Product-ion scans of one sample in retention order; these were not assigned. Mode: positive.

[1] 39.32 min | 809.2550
|| m/z || интенсивность ||
|| 183.9918 || 356 ||
|| 357.1403 || 106 ||
|| 374.0385 || 110 ||
|| 432.0138 || 122 ||
|| 506.1682 || 254 ||
|| 507.1630 || 133 ||
|| 508.2310 || 142 ||
|| 623.5938 || 697 ||
|| 624.5417 || 999 ||
|| 667.6975 || 111 ||
|| 668.6252 || 115 ||
|| 746.2915 || 256 ||
|| 790.6527 || 102 ||
|| 791.6323 || 126 ||

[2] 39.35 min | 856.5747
|| m/z || интенсивность ||
|| 257.9739 || 114 ||
|| 599.5599 || 255 ||
|| 671.5547 || 999 ||
|| 755.5488 || 56 ||
|| 758.6838 || 58 ||
|| 769.6750 || 46 ||
|| 796.5747 || 65 ||
|| 824.5917 || 67 ||
|| 838.5942 || 156 ||

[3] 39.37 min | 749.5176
|| m/z || интенсивность ||
|| 184.0840 || 999 ||
|| 185.0629 || 112 ||
|| 364.3017 || 129 ||
|| 365.3236 || 110 ||
|| 391.3576 || 100 ||
|| 493.3306 || 75 ||
|| 496.4588 || 61 ||
|| 564.5337 || 87 ||
|| 575.6121 || 90 ||
|| 576.6007 || 78 ||
|| 577.5234 || 424 ||
|| 608.5394 || 137 ||
|| 651.6805 || 80 ||
|| 731.6154 || 642 ||

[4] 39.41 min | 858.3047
|| m/z || интенсивность ||
|| 100.1116 || 83 ||
|| 126.9277 || 54 ||
|| 144.8780 || 54 ||
|| 184.0721 || 999 ||
|| 207.9978 || 103 ||
|| 234.9003 || 59 ||
|| 283.0175 || 256 ||
|| 405.1194 || 58 ||
|| 447.3344 || 81 ||
|| 448.8546 || 66 ||
|| 635.2160 || 65 ||
|| 673.5060 || 86 ||
|| 694.7815 || 63 ||
|| 723.7111 || 69 ||

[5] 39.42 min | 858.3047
|| m/z || интенсивность ||
|| 183.9736 || 106 ||
|| 283.0065 || 267 ||
|| 524.4750 || 179 ||
|| 597.6577 || 163 ||
|| 622.4229 || 120 ||
|| 623.5497 || 151 ||
|| 652.4998 || 815 ||
|| 660.5850 || 192 ||
|| 666.5935 || 383 ||
|| 673.6157 || 999 ||
|| 760.6765 || 105 ||
|| 771.6118 || 198 ||
|| 826.6643 || 150 ||
|| 840.7677 || 410 ||

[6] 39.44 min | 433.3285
|| m/z || интенсивность ||
|| 85.0860 || 245 ||
|| 99.0580 || 103 ||
|| 127.0661 || 481 ||
|| 141.0267 || 511 ||
|| 148.9329 || 347 ||
|| 275.0246 || 999 ||
|| 289.0833 || 909 ||
|| 293.1216 || 207 ||
|| 307.1570 || 225 ||
|| 320.8650 || 267 ||
|| 322.9192 || 185 ||
|| 344.9854 || 87 ||
|| 415.4587 || 83 ||

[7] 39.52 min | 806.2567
|| m/z || интенсивность ||
|| 281.0376 || 438 ||
|| 283.0555 || 353 ||
|| 355.0401 || 356 ||
|| 371.1222 || 465 ||
|| 373.0950 || 320 ||
|| 429.1579 || 548 ||
|| 431.1737 || 619 ||
|| 447.2316 || 313 ||
|| 503.2047 || 453 ||
|| 504.2535 || 488 ||
|| 505.2192 || 999 ||
|| 521.2686 || 315 ||
|| 742.6245 || 461 ||
|| 743.2820 || 608 ||

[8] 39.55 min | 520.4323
|| m/z || интенсивность ||
|| 264.2984 || 197 ||
|| 282.1409 || 102 ||
|| 416.3330 || 92 ||
|| 419.3499 || 87 ||
|| 421.2589 || 78 ||
|| 430.2120 || 86 ||
|| 447.4342 || 116 ||
|| 457.3853 || 148 ||
|| 460.4637 || 104 ||
|| 475.3115 || 496 ||
|| 501.6131 || 101 ||
|| 502.5446 || 999 ||
|| 503.4158 || 379 ||
|| 504.2636 || 231 ||

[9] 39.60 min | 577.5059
|| m/z || интенсивность ||
|| 150.1911 || 153 ||
|| 151.1104 || 166 ||
|| 175.1789 || 154 ||
|| 239.2263 || 435 ||
|| 240.2177 || 570 ||
|| 241.2415 || 185 ||
|| 263.2439 || 540 ||
|| 264.2615 || 787 ||
|| 265.3040 || 482 ||
|| 319.3488 || 469 ||
|| 320.3185 || 999 ||
|| 321.3103 || 492 ||
|| 503.5914 || 300 ||
|| 559.6659 || 176 ||

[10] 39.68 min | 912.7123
|| m/z || интенсивность ||
|| 287.0499 || 290 ||
|| 575.6578 || 212 ||
|| 652.6768 || 767 ||
|| 657.5986 || 240 ||
|| 713.7924 || 217 ||
|| 727.6294 || 409 ||
|| 792.6680 || 250 ||
|| 793.7209 || 237 ||
|| 836.6146 || 234 ||
|| 853.6167 || 211 ||
|| 876.5841 || 515 ||
|| 877.5669 || 228 ||
|| 894.6064 || 999 ||
|| 895.6711 || 612 ||

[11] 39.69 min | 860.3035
|| m/z || интенсивность ||
|| 600.6118 || 81 ||
|| 624.5984 || 47 ||
|| 625.6554 || 82 ||
|| 626.6544 || 53 ||
|| 652.5308 || 55 ||
|| 653.6517 || 113 ||
|| 674.5590 || 113 ||
|| 675.6132 || 999 ||
|| 688.5935 || 113 ||
|| 772.5828 || 97 ||
|| 773.7174 || 87 ||
|| 802.6888 || 107 ||
|| 841.6617 || 127 ||
|| 842.7552 || 350 ||

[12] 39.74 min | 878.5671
|| m/z || интенсивность ||
|| 575.6393 || 211 ||
|| 599.6140 || 655 ||
|| 689.5869 || 155 ||
|| 693.6873 || 778 ||
|| 728.5580 || 189 ||
|| 791.4705 || 999 ||
|| 793.5732 || 776 ||
|| 818.5382 || 261 ||
|| 820.6437 || 649 ||
|| 835.8405 || 170 ||
|| 842.6836 || 154 ||
|| 846.5239 || 339 ||
|| 860.5857 || 882 ||
|| 861.6158 || 224 ||

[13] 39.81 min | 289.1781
|| m/z || интенсивность ||
|| 106.1407 || 254 ||
|| 107.0890 || 155 ||
|| 123.0948 || 57 ||
|| 147.1853 || 99 ||
|| 171.2148 || 90 ||
|| 201.2008 || 58 ||
|| 205.2350 || 82 ||
|| 229.2454 || 117 ||
|| 231.2227 || 113 ||
|| 233.2718 || 66 ||
|| 243.1028 || 69 ||
|| 244.0744 || 74 ||
|| 271.1852 || 999 ||
|| 272.1404 || 281 ||

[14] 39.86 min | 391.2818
|| m/z || интенсивность ||
|| 113.0660 || 311 ||
|| 148.9456 || 886 ||
|| 166.9930 || 190 ||
|| 261.1599 || 175 ||
|| 279.0811 || 999 ||
|| 373.3169 || 68 ||

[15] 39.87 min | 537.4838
|| m/z || интенсивность ||
|| 225.1579 || 155 ||
|| 239.1848 || 136 ||
|| 281.0721 || 114 ||
|| 282.0479 || 116 ||
|| 419.8898 || 83 ||
|| 477.7860 || 82 ||
|| 478.9006 || 110 ||
|| 504.1414 || 300 ||
|| 520.1304 || 999 ||
|| 521.1220 || 79 ||

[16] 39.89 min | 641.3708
|| m/z || интенсивность ||
|| 195.0730 || 999 ||
|| 196.0501 || 306 ||
|| 222.9369 || 129 ||
|| 341.3712 || 298 ||
|| 355.1098 || 231 ||
|| 371.1234 || 218 ||
|| 445.1243 || 145 ||
|| 579.4215 || 259 ||
|| 584.5585 || 159 ||
|| 593.0989 || 587 ||
|| 607.4054 || 164 ||
|| 623.6200 || 231 ||
|| 624.5573 || 619 ||
|| 625.6042 || 337 ||

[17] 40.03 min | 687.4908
|| m/z || интенсивность ||
|| 154.9796 || 334 ||
|| 195.0631 || 57 ||
|| 210.9967 || 271 ||
|| 239.2243 || 126 ||
|| 295.2348 || 101 ||
|| 375.2598 || 999 ||
|| 376.2352 || 52 ||
|| 393.2666 || 997 ||
|| 431.3118 || 140 ||
|| 432.1173 || 61 ||
|| 449.3293 || 340 ||
|| 551.5537 || 912 ||
|| 552.5820 || 62 ||
|| 669.6301 || 54 ||

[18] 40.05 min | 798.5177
|| m/z || интенсивность ||
|| 184.0877 || 437 ||
|| 222.0736 || 55 ||
|| 459.3282 || 197 ||
|| 460.2991 || 206 ||
|| 496.3931 || 152 ||
|| 599.5798 || 292 ||
|| 603.7014 || 96 ||
|| 613.6572 || 170 ||
|| 626.6125 || 266 ||
|| 657.6726 || 108 ||
|| 727.6078 || 57 ||
|| 739.5962 || 121 ||
|| 780.6261 || 999 ||
|| 781.7157 || 59 ||

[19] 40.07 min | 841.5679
|| m/z || интенсивность ||
|| 624.5956 || 46 ||
|| 655.6914 || 74 ||
|| 656.6599 || 999 ||
|| 823.6681 || 80 ||

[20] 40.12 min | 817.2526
|| m/z || интенсивность ||
|| 184.0722 || 768 ||
|| 185.0763 || 71 ||
|| 193.0359 || 95 ||
|| 195.0013 || 68 ||
|| 198.9730 || 999 ||
|| 216.9830 || 58 ||
|| 235.0462 || 81 ||
|| 325.2044 || 41 ||
|| 513.2557 || 69 ||
|| 515.2734 || 43 ||
|| 535.2386 || 63 ||

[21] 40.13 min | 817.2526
|| m/z || интенсивность ||
|| 184.0450 || 243 ||
|| 198.9385 || 574 ||
|| 327.2697 || 110 ||
|| 513.3975 || 148 ||
|| 535.3468 || 192 ||
|| 599.5487 || 882 ||
|| 600.6067 || 999 ||
|| 624.4102 || 159 ||
|| 631.6274 || 395 ||
|| 632.6021 || 611 ||
|| 645.5378 || 482 ||
|| 663.6425 || 139 ||
|| 798.6912 || 328 ||
|| 799.6613 || 520 ||

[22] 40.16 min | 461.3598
|| m/z || интенсивность ||
|| 83.0839 || 98 ||
|| 85.0868 || 206 ||
|| 99.0704 || 266 ||
|| 141.0293 || 482 ||
|| 148.9651 || 108 ||
|| 154.1956 || 62 ||
|| 155.1389 || 234 ||
|| 167.0027 || 129 ||
|| 289.0304 || 520 ||
|| 302.3271 || 59 ||
|| 303.1169 || 239 ||
|| 307.1035 || 999 ||
|| 321.1661 || 807 ||
|| 443.3293 || 247 ||

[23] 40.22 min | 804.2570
|| m/z || интенсивность ||
|| 183.9967 || 298 ||
|| 281.0013 || 461 ||
|| 355.1335 || 403 ||
|| 371.0703 || 545 ||
|| 429.1242 || 597 ||
|| 445.0919 || 532 ||
|| 503.1223 || 999 ||
|| 609.6268 || 484 ||
|| 619.6414 || 299 ||
|| 663.5437 || 386 ||
|| 741.1221 || 615 ||
|| 761.6045 || 329 ||
|| 785.7159 || 250 ||
|| 786.6500 || 363 ||

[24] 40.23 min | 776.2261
|| m/z || интенсивность ||
|| 184.0411 || 418 ||
|| 280.9774 || 199 ||
|| 297.0752 || 89 ||
|| 355.0423 || 252 ||
|| 371.1068 || 369 ||
|| 429.1144 || 291 ||
|| 445.1165 || 290 ||
|| 503.0947 || 622 ||
|| 519.1147 || 175 ||
|| 522.4711 || 96 ||
|| 740.4478 || 165 ||
|| 741.2286 || 999 ||
|| 757.7036 || 126 ||
|| 758.6422 || 474 ||

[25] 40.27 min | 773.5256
|| m/z || интенсивность ||
|| 184.0082 || 878 ||
|| 185.0627 || 141 ||
|| 433.3011 || 307 ||
|| 434.2752 || 381 ||
|| 435.3194 || 290 ||
|| 460.2965 || 56 ||
|| 600.6305 || 66 ||
|| 601.5748 || 585 ||
|| 602.5784 || 60 ||
|| 632.5969 || 85 ||
|| 713.4532 || 63 ||
|| 714.5127 || 433 ||
|| 755.6604 || 999 ||
|| 756.5563 || 88 ||

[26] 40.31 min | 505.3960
|| m/z || интенсивность ||
|| 126.1660 || 62 ||
|| 251.0770 || 73 ||
|| 301.0365 || 69 ||
|| 376.3049 || 67 ||
|| 429.4535 || 75 ||
|| 442.2590 || 133 ||
|| 445.4490 || 58 ||
|| 446.4627 || 58 ||
|| 447.5242 || 111 ||
|| 459.4262 || 177 ||
|| 460.4256 || 999 ||
|| 469.2502 || 156 ||
|| 473.2914 || 87 ||
|| 487.9486 || 220 ||

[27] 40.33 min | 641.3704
|| m/z || интенсивность ||
|| 194.9536 || 999 ||
|| 283.1512 || 60 ||
|| 301.2013 || 41 ||
|| 341.3789 || 241 ||
|| 456.4384 || 43 ||
|| 575.4937 || 55 ||
|| 577.5309 || 67 ||
|| 578.5803 || 72 ||
|| 583.4848 || 60 ||
|| 623.6047 || 117 ||
|| 624.4540 || 52 ||

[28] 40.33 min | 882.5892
|| m/z || интенсивность ||
|| 184.0720 || 508 ||
|| 207.9966 || 73 ||
|| 283.0170 || 999 ||
|| 284.0204 || 173 ||
|| 313.2734 || 52 ||
|| 600.5060 || 100 ||
|| 622.4843 || 111 ||
|| 795.4841 || 191 ||
|| 882.5887 || 281 ||

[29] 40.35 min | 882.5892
|| m/z || интенсивность ||
|| 258.1132 || 118 ||
|| 283.0147 || 241 ||
|| 524.4969 || 185 ||
|| 577.6487 || 134 ||
|| 600.6503 || 105 ||
|| 621.7466 || 251 ||
|| 622.5883 || 999 ||
|| 625.5442 || 339 ||
|| 638.5851 || 448 ||
|| 697.6842 || 388 ||
|| 781.7321 || 175 ||
|| 795.6655 || 300 ||
|| 824.9099 || 87 ||
|| 864.7499 || 429 ||

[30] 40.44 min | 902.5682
|| m/z || интенсивность ||
|| 100.1110 || 75 ||
|| 109.1025 || 67 ||
|| 184.0716 || 287 ||
|| 198.9730 || 422 ||
|| 266.0114 || 66 ||
|| 432.9632 || 68 ||
|| 535.9658 || 75 ||
|| 568.1442 || 65 ||
|| 601.5115 || 73 ||
|| 697.4651 || 63 ||
|| 750.4299 || 70 ||
|| 751.7983 || 78 ||
|| 815.4518 || 88 ||
|| 817.4902 || 999 ||

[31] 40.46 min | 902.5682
|| m/z || интенсивность ||
|| 287.0506 || 192 ||
|| 455.4760 || 139 ||
|| 456.4853 || 116 ||
|| 469.3874 || 96 ||
|| 470.3891 || 89 ||
|| 601.6749 || 124 ||
|| 642.6047 || 88 ||
|| 717.6584 || 150 ||
|| 815.6254 || 102 ||
|| 817.5895 || 999 ||
|| 820.5161 || 72 ||
|| 844.6918 || 75 ||
|| 884.6727 || 330 ||
|| 885.5414 || 151 ||

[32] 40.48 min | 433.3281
|| m/z || интенсивность ||
|| 98.9836 || 999 ||
|| 149.0223 || 393 ||
|| 208.9517 || 114 ||
|| 210.9485 || 134 ||
|| 313.2715 || 91 ||

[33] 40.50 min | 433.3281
|| m/z || интенсивность ||
|| 85.1120 || 271 ||
|| 99.0619 || 129 ||
|| 127.0603 || 444 ||
|| 141.0493 || 674 ||
|| 148.9268 || 217 ||
|| 275.0467 || 999 ||
|| 289.0641 || 871 ||
|| 293.1328 || 237 ||
|| 307.1536 || 194 ||
|| 318.9276 || 69 ||
|| 320.9010 || 341 ||
|| 322.8869 || 261 ||
|| 415.2695 || 178 ||
|| 416.2963 || 61 ||

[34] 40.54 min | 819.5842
|| m/z || интенсивность ||
|| 575.5795 || 999 ||
|| 576.3013 || 40 ||
|| 601.6162 || 81 ||
|| 602.6219 || 506 ||
|| 647.6342 || 45 ||

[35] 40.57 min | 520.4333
|| m/z || интенсивность ||
|| 169.1276 || 74 ||
|| 215.1027 || 77 ||
|| 281.0988 || 69 ||
|| 390.2531 || 158 ||
|| 447.3635 || 107 ||
|| 457.3675 || 121 ||
|| 460.3374 || 88 ||
|| 461.5237 || 108 ||
|| 475.3025 || 999 ||
|| 501.8723 || 209 ||
|| 502.5369 || 544 ||
|| 503.3455 || 364 ||
|| 504.1119 || 118 ||
|| 512.0266 || 73 ||

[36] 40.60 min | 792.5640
|| m/z || интенсивность ||
|| 437.2210 || 78 ||
|| 575.5609 || 999 ||
|| 607.6199 || 170 ||
|| 651.5958 || 175 ||
|| 774.5562 || 50 ||

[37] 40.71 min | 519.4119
|| m/z || интенсивность ||
|| 281.1657 || 222 ||
|| 416.3260 || 105 ||
|| 420.3504 || 106 ||
|| 429.2834 || 122 ||
|| 445.3559 || 158 ||
|| 456.3497 || 141 ||
|| 459.2104 || 186 ||
|| 461.4219 || 126 ||
|| 474.4658 || 676 ||
|| 475.5214 || 130 ||
|| 483.5196 || 101 ||
|| 501.4374 || 999 ||
|| 502.3544 || 330 ||
|| 503.2635 || 399 ||

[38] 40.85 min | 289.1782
|| m/z || интенсивность ||
|| 88.0680 || 58 ||
|| 106.0969 || 357 ||
|| 129.1693 || 99 ||
|| 177.1658 || 160 ||
|| 217.1860 || 70 ||
|| 226.1717 || 71 ||
|| 227.1002 || 64 ||
|| 228.2480 || 117 ||
|| 229.2367 || 161 ||
|| 231.2785 || 163 ||
|| 253.2182 || 114 ||
|| 261.3025 || 148 ||
|| 271.2756 || 999 ||
|| 272.2329 || 247 ||

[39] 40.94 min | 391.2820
|| m/z || интенсивность ||
|| 113.0676 || 314 ||
|| 148.9386 || 921 ||
|| 166.9642 || 193 ||
|| 261.0349 || 271 ||
|| 279.0768 || 999 ||
|| 373.2768 || 65 ||

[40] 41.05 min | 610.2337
|| m/z || интенсивность ||
|| 149.0439 || 185 ||
|| 184.0718 || 82 ||
|| 221.0827 || 281 ||
|| 239.0930 || 148 ||
|| 266.9980 || 47 ||
|| 281.0491 || 148 ||
|| 285.0075 || 289 ||
|| 299.0598 || 216 ||
|| 344.9734 || 53 ||
|| 355.0674 || 999 ||
|| 400.9828 || 118 ||
|| 415.0343 || 95 ||
|| 418.9926 || 57 ||

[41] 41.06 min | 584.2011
|| m/z || интенсивность ||
|| 237.0629 || 165 ||
|| 238.0660 || 71 ||
|| 239.0546 || 118 ||
|| 373.1341 || 42 ||
|| 535.1379 || 999 ||

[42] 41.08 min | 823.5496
|| m/z || интенсивность ||
|| 104.1065 || 104 ||
|| 120.9655 || 75 ||
|| 184.0720 || 999 ||
|| 185.0762 || 73 ||
|| 206.0541 || 43 ||
|| 222.0121 || 335 ||
|| 293.2234 || 44 ||
|| 305.9785 || 886 ||
|| 311.2354 || 102 ||
|| 341.3031 || 187 ||
|| 385.2719 || 88 ||
|| 640.4925 || 56 ||
|| 646.4520 || 68 ||

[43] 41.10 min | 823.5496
|| m/z || интенсивность ||
|| 184.0963 || 207 ||
|| 305.9231 || 427 ||
|| 341.2687 || 355 ||
|| 385.3173 || 470 ||
|| 628.7136 || 461 ||
|| 638.5927 || 551 ||
|| 651.5134 || 128 ||
|| 722.6207 || 124 ||
|| 764.5653 || 218 ||
|| 778.5245 || 120 ||
|| 787.6243 || 207 ||
|| 804.8508 || 135 ||
|| 805.5957 || 999 ||
|| 806.5391 || 167 ||

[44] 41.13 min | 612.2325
|| m/z || интенсивность ||
|| 221.1480 || 160 ||
|| 269.2837 || 275 ||
|| 281.1132 || 118 ||
|| 355.0415 || 609 ||
|| 356.1433 || 377 ||
|| 357.0747 || 999 ||
|| 373.2182 || 144 ||
|| 534.2566 || 116 ||
|| 535.1662 || 559 ||
|| 549.5798 || 177 ||
|| 567.6459 || 93 ||
|| 579.2922 || 93 ||
|| 594.6951 || 141 ||
|| 595.5419 || 105 ||

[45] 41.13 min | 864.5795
|| m/z || интенсивность ||
|| 102.0543 || 71 ||
|| 184.0720 || 999 ||
|| 198.9716 || 108 ||
|| 207.9961 || 137 ||
|| 221.1760 || 59 ||
|| 335.6943 || 59 ||
|| 400.3207 || 87 ||
|| 480.2845 || 333 ||
|| 541.4651 || 79 ||
|| 590.8049 || 62 ||
|| 672.6009 || 67 ||
|| 734.5405 || 53 ||
|| 779.4763 || 242 ||
|| 848.7023 || 62 ||

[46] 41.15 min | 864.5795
|| m/z || интенсивность ||
|| 257.9789 || 643 ||
|| 480.4221 || 386 ||
|| 601.5887 || 290 ||
|| 607.5718 || 559 ||
|| 678.9569 || 222 ||
|| 679.5984 || 999 ||
|| 724.6239 || 535 ||
|| 763.5143 || 315 ||
|| 777.3152 || 247 ||
|| 779.5399 || 355 ||
|| 806.6051 || 514 ||
|| 828.5310 || 258 ||
|| 832.5710 || 344 ||
|| 846.5587 || 675 ||

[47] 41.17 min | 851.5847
|| m/z || интенсивность ||
|| 324.2529 || 302 ||
|| 385.2051 || 170 ||
|| 496.3033 || 54 ||
|| 566.2731 || 252 ||
|| 607.5309 || 999 ||
|| 806.5298 || 278 ||
|| 833.5764 || 62 ||

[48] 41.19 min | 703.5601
|| m/z || интенсивность ||
|| 184.0374 || 999 ||
|| 185.0187 || 312 ||
|| 186.0383 || 134 ||
|| 685.6778 || 174 ||

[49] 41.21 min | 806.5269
|| m/z || интенсивность ||
|| 184.0081 || 165 ||
|| 341.3015 || 157 ||
|| 385.2551 || 118 ||
|| 445.2895 || 128 ||
|| 533.5609 || 177 ||
|| 589.5853 || 256 ||
|| 607.5577 || 999 ||
|| 621.6234 || 281 ||
|| 625.6367 || 105 ||
|| 665.6632 || 316 ||
|| 687.6604 || 146 ||
|| 705.5701 || 238 ||
|| 787.6732 || 99 ||
|| 788.5938 || 939 ||

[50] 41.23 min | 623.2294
|| m/z || интенсивность ||
|| 183.1494 || 174 ||
|| 239.1378 || 204 ||
|| 253.2234 || 186 ||
|| 293.2855 || 155 ||
|| 313.2926 || 999 ||
|| 367.3410 || 375 ||
|| 372.2559 || 164 ||
|| 559.5538 || 172 ||
|| 563.4807 || 156 ||
|| 567.2727 || 317 ||
|| 577.6172 || 346 ||
|| 578.6320 || 243 ||
|| 604.6293 || 463 ||
|| 605.5006 || 682 ||

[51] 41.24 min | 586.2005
|| m/z || интенсивность ||
|| 237.0776 || 639 ||
|| 238.0782 || 408 ||
|| 239.0741 || 999 ||
|| 240.0758 || 242 ||
|| 241.0705 || 187 ||
|| 313.0936 || 93 ||

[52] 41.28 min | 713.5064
|| m/z || интенсивность ||
|| 154.9139 || 229 ||
|| 210.9706 || 255 ||
|| 247.1425 || 102 ||
|| 265.1870 || 322 ||
|| 285.2214 || 111 ||
|| 303.2063 || 220 ||
|| 375.1874 || 497 ||
|| 393.1996 || 516 ||
|| 401.2700 || 145 ||
|| 419.2154 || 123 ||
|| 449.2716 || 235 ||
|| 457.2925 || 98 ||
|| 475.2716 || 117 ||
|| 577.5604 || 999 ||

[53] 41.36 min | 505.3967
|| m/z || интенсивность ||
|| 179.1723 || 51 ||
|| 311.2326 || 50 ||
|| 321.1883 || 46 ||
|| 416.2825 || 79 ||
|| 424.2645 || 114 ||
|| 429.2963 || 46 ||
|| 442.2549 || 75 ||
|| 447.1193 || 72 ||
|| 448.2574 || 45 ||
|| 459.3257 || 121 ||
|| 460.4079 || 999 ||
|| 487.3929 || 454 ||
|| 488.5026 || 166 ||
|| 489.2148 || 47 ||

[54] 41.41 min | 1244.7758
|| m/z || интенсивность ||
|| 457.4073 || 634 ||
|| 554.5355 || 999 ||
|| 555.6874 || 329 ||
|| 635.3312 || 353 ||
|| 878.7324 || 368 ||
|| 879.8921 || 206 ||
|| 1062.1716 || 240 ||
|| 1072.0187 || 209 ||
|| 1073.1018 || 306 ||
|| 1169.8347 || 349 ||
|| 1186.9403 || 312 ||
|| 1204.6907 || 852 ||
|| 1225.8485 || 344 ||
|| 1226.7167 || 312 ||

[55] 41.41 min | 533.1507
|| m/z || интенсивность ||
|| 95.0850 || 41 ||
|| 149.0439 || 106 ||
|| 163.0594 || 120 ||
|| 221.0816 || 121 ||
|| 225.0407 || 190 ||
|| 237.0777 || 999 ||
|| 241.0372 || 90 ||
|| 311.0966 || 333 ||
|| 341.0174 || 56 ||
|| 359.0257 || 87 ||
|| 376.1716 || 51 ||
|| 415.8559 || 68 ||
|| 474.8745 || 81 ||
|| 515.4641 || 49 ||

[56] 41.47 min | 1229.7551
|| m/z || интенсивность ||
|| 501.5047 || 117 ||
|| 521.3357 || 154 ||
|| 571.4675 || 155 ||
|| 677.7640 || 83 ||
|| 763.9492 || 180 ||
|| 800.4351 || 98 ||
|| 851.6678 || 89 ||
|| 880.0338 || 108 ||
|| 923.5703 || 198 ||
|| 938.8654 || 999 ||
|| 1001.9563 || 198 ||
|| 1160.3540 || 82 ||
|| 1197.9178 || 82 ||
|| 1211.8977 || 378 ||

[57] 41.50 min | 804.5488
|| m/z || интенсивность ||
|| 183.9850 || 828 ||
|| 361.2247 || 340 ||
|| 387.2834 || 252 ||
|| 418.2909 || 434 ||
|| 444.2784 || 999 ||
|| 503.0772 || 62 ||
|| 518.3479 || 68 ||
|| 538.3959 || 73 ||
|| 564.2999 || 83 ||
|| 609.4865 || 121 ||
|| 619.6449 || 203 ||
|| 663.6034 || 77 ||
|| 786.0032 || 67 ||
|| 786.6140 || 988 ||

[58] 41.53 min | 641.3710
|| m/z || интенсивность ||
|| 195.0237 || 999 ||
|| 354.4391 || 131 ||
|| 495.5181 || 100 ||
|| 517.5163 || 604 ||
|| 559.5296 || 67 ||
|| 578.5705 || 91 ||
|| 581.5686 || 74 ||
|| 583.3414 || 102 ||
|| 595.5417 || 128 ||
|| 596.7340 || 104 ||
|| 598.6453 || 75 ||
|| 622.6156 || 66 ||
|| 623.6738 || 406 ||
|| 624.5571 || 85 ||

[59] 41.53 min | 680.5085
|| m/z || интенсивность ||
|| 124.9991 || 56 ||
|| 184.0721 || 999 ||
|| 185.0758 || 253 ||
|| 186.0764 || 132 ||

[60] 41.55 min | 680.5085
|| m/z || интенсивность ||
|| 184.0201 || 999 ||
|| 185.0455 || 323 ||
|| 186.0203 || 145 ||

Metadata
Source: Mus musculus
MS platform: LTQ Orbitrap Velos Pro
Material: lung
Method: lipidomics LC-MS/MS positive mode, LTQ Orbitrap Velos Pro
Time: 7 days
Project: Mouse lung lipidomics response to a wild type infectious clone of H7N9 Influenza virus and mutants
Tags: omics, lipidomics, H7N9
MassIVE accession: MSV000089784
